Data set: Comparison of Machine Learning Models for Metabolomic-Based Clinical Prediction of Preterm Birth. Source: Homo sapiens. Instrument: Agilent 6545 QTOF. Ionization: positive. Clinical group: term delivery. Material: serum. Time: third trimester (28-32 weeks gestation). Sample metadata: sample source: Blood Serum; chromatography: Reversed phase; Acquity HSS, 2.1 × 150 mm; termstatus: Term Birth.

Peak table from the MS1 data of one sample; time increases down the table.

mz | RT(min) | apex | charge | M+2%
103.023 | 1.20 | 2.9e3 | - | -
114.025 | 1.20 | 1.1e3 | - | -
223.048 | 1.20 | 9.2e2 | - | -
94.018 | 1.20 | 7.6e2 | - | -
209.060 | 1.21 | 2.3e3 | - | -
286.043 | 1.21 | 6.1e2 | - | -
193.997 | 1.21 | 5.7e2 | - | -
191.053 | 1.21 | 3.1e3 | - | -
158.044 | 1.21 | 2.8e3 | - | -
238.013 | 1.21 | 2.4e3 | 1 | -
215.070 | 1.21 | 1.6e3 | - | -
120.014 | 1.21 | 1.0e3 | - | -
81.010 | 1.21 | 9.9e2 | - | -
213.110 | 1.21 | 7.6e2 | - | -
94.504 | 1.22 | 2.2e3 | - | -
90.948 | 1.22 | 1.2e3 | - | -
188.000 | 1.22 | 1.1e3 | - | -
146.973 | 1.22 | 6.5e2 | - | -
72.937 | 1.22 | 6.0e2 | - | -
321.016 | 1.22 | 5.7e2 | - | -
113.963 | 1.22 | 3.4e3 | - | -
136.048 | 1.22 | 2.0e3 | - | -
112.530 | 1.23 | 3.0e3 | - | -
192.980 | 1.23 | 2.6e3 | - | -
66.004 | 1.23 | 2.0e3 | - | -
191.972 | 1.23 | 5.6e2 | - | -
75.010 | 1.23 | 1.2e3 | - | -
85.498 | 1.23 | 9.2e2 | - | -
112.991 | 1.23 | 9.1e2 | - | -
205.047 | 1.24 | 7.1e2 | - | -
196.042 | 1.25 | 1.6e3 | - | -
149.046 | 1.25 | 1.5e3 | - | -
313.080 | 1.25 | 9.5e2 | - | -
224.089 | 1.25 | 7.7e2 | - | -
251.043 | 1.25 | 4.8e2 | - | -
391.076 | 1.25 | 1.4e3 | - | -
167.091 | 1.25 | 1.3e3 | - | -
203.139 | 1.25 | 7.5e2 | - | -
135.027 | 1.25 | 6.7e2 | - | -
229.118 | 1.25 | 5.9e2 | - | -
170.081 | 1.25 | 5.7e2 | - | -
284.169 | 1.26 | 3.1e3 | 1 | -
186.112 | 1.26 | 1.8e3 | - | -
219.097 | 1.26 | 1.5e3 | - | -
302.120 | 1.26 | 1.3e3 | - | -
204.159 | 1.26 | 1.1e3 | - | -
351.276 | 1.26 | 1.1e3 | - | -
299.195 | 1.26 | 8.1e2 | - | -
172.096 | 1.26 | 5.5e2 | - | -
245.075 | 1.26 | 5.2e2 | - | -
156.077 | 1.26 | 5.1e2 | - | -
227.139 | 1.26 | 5.0e2 | - | -
143.117 | 1.26 | 5.0e2 | - | -
373.065 | 1.26 | 4.9e2 | - | -
103.054 | 1.26 | 4.8e2 | - | -
186.149 | 1.26 | 2.9e3 | 1 | -
199.115 | 1.26 | 2.3e3 | - | -
218.174 | 1.26 | 1.9e3 | - | -
176.092 | 1.26 | 1.7e3 | - | -
439.328 | 1.26 | 1.6e3 | 1 | 32
344.133 | 1.26 | 1.5e3 | - | -
191.018 | 1.26 | 1.3e3 | - | -
160.107 | 1.26 | 1.3e3 | - | -
219.095 | 1.26 | 1.2e3 | - | -
134.117 | 1.26 | 1.2e3 | - | -
348.164 | 1.26 | 1.2e3 | - | -
328.222 | 1.26 | 1.2e3 | - | -
187.108 | 1.26 | 1.1e3 | - | -
146.118 | 1.26 | 9.5e2 | - | -
266.158 | 1.26 | 9.3e2 | - | -
152.069 | 1.26 | 9.2e2 | - | -
267.058 | 1.26 | 9.0e2 | - | -
172.169 | 1.26 | 8.5e2 | - | -
146.092 | 1.26 | 8.3e2 | - | -
143.032 | 1.26 | 8.1e2 | - | -
337.062 | 1.26 | 8.0e2 | - | -
84.044 | 1.26 | 7.9e2 | - | -
318.079 | 1.26 | 7.6e2 | - | -
170.117 | 1.26 | 7.5e2 | - | -
244.126 | 1.26 | 7.0e2 | - | -
205.068 | 1.26 | 7.0e2 | - | -
131.086 | 1.26 | 6.7e2 | - | -
56.049 | 1.26 | 6.3e2 | - | -
260.159 | 1.26 | 6.1e2 | - | -
315.191 | 1.26 | 5.9e2 | - | -
190.053 | 1.26 | 5.5e2 | - | -
467.057 | 1.26 | 4.8e2 | - | -
230.064 | 1.26 | 4.7e2 | - | -
215.175 | 1.27 | 3.7e3 | - | -
198.112 | 1.27 | 2.6e3 | - | -
104.053 | 1.27 | 2.6e3 | - | -
208.154 | 1.27 | 2.4e3 | - | -
184.096 | 1.27 | 2.2e3 | - | -
204.063 | 1.27 | 1.8e3 | - | -
100.075 | 1.27 | 1.4e3 | - | -
293.243 | 1.27 | 1.2e3 | - | -
218.106 | 1.27 | 1.1e3 | - | -
110.059 | 1.27 | 9.6e2 | - | -
312.110 | 1.27 | 8.2e2 | - | -
357.164 | 1.27 | 8.1e2 | - | -
259.127 | 1.27 | 7.9e2 | - | -
293.170 | 1.27 | 7.7e2 | - | -
234.169 | 1.27 | 7.5e2 | - | -
260.112 | 1.27 | 7.3e2 | - | -
359.045 | 1.27 | 7.0e2 | - | -
126.066 | 1.27 | 6.4e2 | - | -
201.123 | 1.27 | 6.0e2 | - | -
318.118 | 1.27 | 5.8e2 | - | -
234.133 | 1.27 | 5.0e2 | - | -
245.122 | 1.27 | 4.9e2 | - | -
174.113 | 1.27 | 3.6e3 | - | -
231.084 | 1.27 | 3.0e3 | - | -
220.118 | 1.27 | 2.5e3 | - | -
148.097 | 1.27 | 2.1e3 | - | -
311.195 | 1.27 | 1.8e3 | 1 | -
153.065 | 1.27 | 1.7e3 | - | -
152.032 | 1.27 | 1.2e3 | - | -
166.085 | 1.27 | 1.2e3 | - | -
128.070 | 1.27 | 1.2e3 | - | -
200.164 | 1.27 | 1.0e3 | - | -
232.117 | 1.27 | 7.7e2 | - | -
139.050 | 1.27 | 7.5e2 | - | -
287.650 | 1.27 | 7.4e2 | - | -
149.080 | 1.27 | 7.3e2 | - | -
203.107 | 1.27 | 6.8e2 | - | -
185.165 | 1.27 | 6.7e2 | - | -
214.107 | 1.27 | 6.6e2 | - | -
96.044 | 1.27 | 5.6e2 | - | -
326.122 | 1.27 | 5.3e2 | - | -
190.107 | 1.28 | 2.5e3 | - | -
124.086 | 1.28 | 2.5e3 | - | -
180.101 | 1.28 | 2.1e3 | 1 | -
125.071 | 1.28 | 1.3e3 | - | -
172.133 | 1.28 | 1.3e3 | - | -
217.068 | 1.28 | 1.3e3 | - | -
236.999 | 1.28 | 1.1e3 | - | -
156.101 | 1.28 | 9.7e2 | - | -
247.078 | 1.28 | 8.8e2 | - | -
204.124 | 1.28 | 7.6e2 | - | -
116.106 | 1.28 | 6.6e2 | - | -
153.040 | 1.28 | 6.5e2 | - | -
224.063 | 1.28 | 5.9e2 | - | -
326.242 | 1.28 | 5.2e2 | - | -
323.027 | 1.28 | 5.1e2 | - | -
138.091 | 1.28 | 2.4e3 | - | -
124.076 | 1.28 | 1.9e3 | - | -
299.029 | 1.28 | 1.6e3 | - | -
241.154 | 1.28 | 1.5e3 | - | -
159.028 | 1.28 | 9.8e2 | - | -
337.146 | 1.28 | 9.3e2 | - | -
176.550 | 1.28 | 8.3e2 | - | -
315.001 | 1.28 | 7.0e2 | - | -
184.057 | 1.28 | 6.9e2 | - | -
196.096 | 1.28 | 6.3e2 | - | -
260.044 | 1.28 | 6.2e2 | - | -
210.112 | 1.28 | 5.9e2 | - | -
305.119 | 1.28 | 5.5e2 | - | -
226.045 | 1.28 | 5.5e2 | - | -
263.109 | 1.29 | 3.6e3 | 1 | -
276.143 | 1.29 | 2.6e3 | 1 | -
89.070 | 1.29 | 1.9e3 | - | -
221.033 | 1.29 | 1.7e3 | - | -
198.148 | 1.29 | 1.3e3 | - | -
110.070 | 1.29 | 1.1e3 | - | -
226.107 | 1.29 | 8.5e2 | - | -
139.075 | 1.29 | 8.4e2 | - | -
284.098 | 1.29 | 6.8e2 | - | -
303.030 | 1.29 | 4.8e2 | - | -
162.017 | 1.30 | 6.2e2 | - | -
111.054 | 1.30 | 4.9e2 | - | -
142.122 | 1.30 | 4.8e2 | - | -
209.089 | 1.31 | 5.9e2 | - | -
337.041 | 1.31 | 1.7e3 | - | -
172.040 | 1.31 | 7.5e2 | - | -
219.084 | 1.31 | 6.8e2 | - | -
233.099 | 1.31 | 6.5e2 | - | -
244.994 | 1.32 | 1.9e3 | - | -
130.526 | 1.32 | 5.8e2 | - | -
135.003 | 1.32 | 2.6e3 | - | -
159.063 | 1.33 | 2.1e3 | - | -
269.185 | 1.34 | 1.3e3 | - | -
186.074 | 1.34 | 8.3e2 | - | -
261.094 | 1.36 | 1.1e3 | - | -
259.025 | 1.36 | 9.2e2 | - | -
200.090 | 1.36 | 8.5e2 | - | -
90.091 | 1.36 | 5.6e2 | - | -
154.085 | 1.37 | 1.1e3 | - | -
215.069 | 1.38 | 1.2e3 | - | -
154.047 | 1.39 | 3.7e3 | - | -
176.065 | 1.39 | 1.4e3 | - | -
354.143 | 1.39 | 5.9e2 | - | -
216.030 | 1.39 | 5.8e2 | - | -
115.075 | 1.39 | 5.0e2 | - | -
140.041 | 1.40 | 1.3e3 | - | -
174.019 | 1.41 | 1.1e3 | - | -
85.498 | 1.41 | 6.3e2 | - | -
291.167 | 1.41 | 7.7e2 | - | -
136.048 | 1.41 | 7.0e2 | - | -
217.104 | 1.43 | 2.8e3 | - | -
269.054 | 1.43 | 3.0e3 | - | -
